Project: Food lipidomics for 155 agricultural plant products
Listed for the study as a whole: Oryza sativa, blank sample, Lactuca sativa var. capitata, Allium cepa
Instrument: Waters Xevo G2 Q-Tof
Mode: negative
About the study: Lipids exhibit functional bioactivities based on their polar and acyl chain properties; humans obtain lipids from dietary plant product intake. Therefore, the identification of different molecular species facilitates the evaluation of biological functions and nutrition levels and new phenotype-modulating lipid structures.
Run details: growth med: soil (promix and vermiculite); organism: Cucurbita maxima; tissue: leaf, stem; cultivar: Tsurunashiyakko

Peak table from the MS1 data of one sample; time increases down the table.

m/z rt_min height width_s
142.881 9.84 4.0e2 2
110.034 9.85 4.4e2 2
199.804 9.85 3.4e2 3
101.930 9.86 3.2e2 2
123.060 9.86 3.0e2 2
324.721 9.86 2.5e2 2
201.959 9.86 2.4e2 2
696.479 9.86 3.4e2 1
150.064 9.87 3.2e2 2
673.491 9.87 2.8e2 2
144.879 9.87 4.8e2 3
789.412 9.88 2.4e2 2
694.470 9.88 4.4e2 2
937.549 9.88 3.5e2 3
158.977 9.88 6.2e2 8
197.810 9.88 4.5e2 5
320.719 9.89 4.1e2 3
142.883 9.89 4.0e2 5
754.430 9.90 3.2e2 2
732.449 9.90 2.3e2 3
146.964 9.90 2.2e2 3
195.813 9.91 3.9e2 7
130.043 9.91 2.1e2 2
952.518 9.91 3.2e2 3
158.971 9.92 7.3e2 2
937.529 9.92 5.5e2 5
123.058 9.92 3.8e2 2
951.507 9.93 2.9e2 3
767.409 9.93 2.4e2 3
136.052 9.93 2.1e2 2
109.044 9.93 7.1e2 2
696.480 9.94 2.2e2 3
199.802 9.94 2.2e2 4
672.461 9.94 4.4e2 2
124.051 9.94 3.9e2 1
733.449 9.94 2.0e2 2
320.720 9.95 5.9e2 2
120.056 9.95 5.2e2 2
938.533 9.95 3.9e2 2
692.442 9.95 5.1e2 2
144.882 9.96 6.3e2 3
697.484 9.97 3.4e2 2
187.937 9.97 3.8e2 1
127.051 9.97 2.2e2 1
197.808 9.98 4.6e2 2
132.057 9.98 3.1e2 2
134.036 9.98 2.5e2 1
322.721 9.98 3.4e2 2
288.747 9.98 2.4e2 2
673.480 9.98 2.1e2 3
124.049 9.99 3.2e2 2
139.007 9.99 2.5e2 1
733.454 9.99 4.7e2 1
106.040 9.99 3.3e2 2
123.055 10.00 2.7e2 1
952.506 10.00 2.2e2 2
692.429 10.01 5.4e2 3
697.492 10.01 3.5e2 2
951.537 10.01 2.8e2 2
182.835 10.02 2.0e2 3
142.882 10.02 4.4e2 2
255.822 10.02 3.4e2 2
954.545 10.02 2.3e2 3
695.474 10.03 5.6e2 6
937.522 10.03 4.8e2 1
939.528 10.03 2.9e2 3
195.811 10.04 3.8e2 4
219.846 10.04 3.2e2 3
696.462 10.04 2.8e2 1
136.053 10.04 2.1e2 2
197.807 10.04 5.8e2 4
697.481 10.04 4.8e2 2
754.435 10.04 2.5e2 1
158.975 10.05 7.4e2 4
320.714 10.05 3.9e2 3
219.842 10.05 4.3e2 1
199.807 10.05 4.0e2 3
322.709 10.06 2.8e2 3
150.060 10.06 3.1e2 3
755.436 10.06 2.0e2 1
144.882 10.07 4.2e2 2
485.282 10.07 2.6e2 3
937.549 10.07 3.5e2 3
107.024 10.08 2.0e2 5
146.966 10.09 3.8e2 3
951.525 10.10 4.5e2 2
139.009 10.10 4.0e2 2
692.433 10.10 4.4e2 5
169.875 10.10 2.1e2 2
670.455 10.10 7.5e2 6
734.450 10.10 3.5e2 2
953.502 10.10 2.2e2 2
754.440 10.10 2.1e2 2
672.472 10.11 5.3e2 7
106.041 10.11 2.1e2 2
696.470 10.11 5.0e2 2
939.543 10.12 4.5e2 3
695.465 10.12 6.7e2 4
318.720 10.12 2.3e2 5
938.534 10.13 6.3e2 1
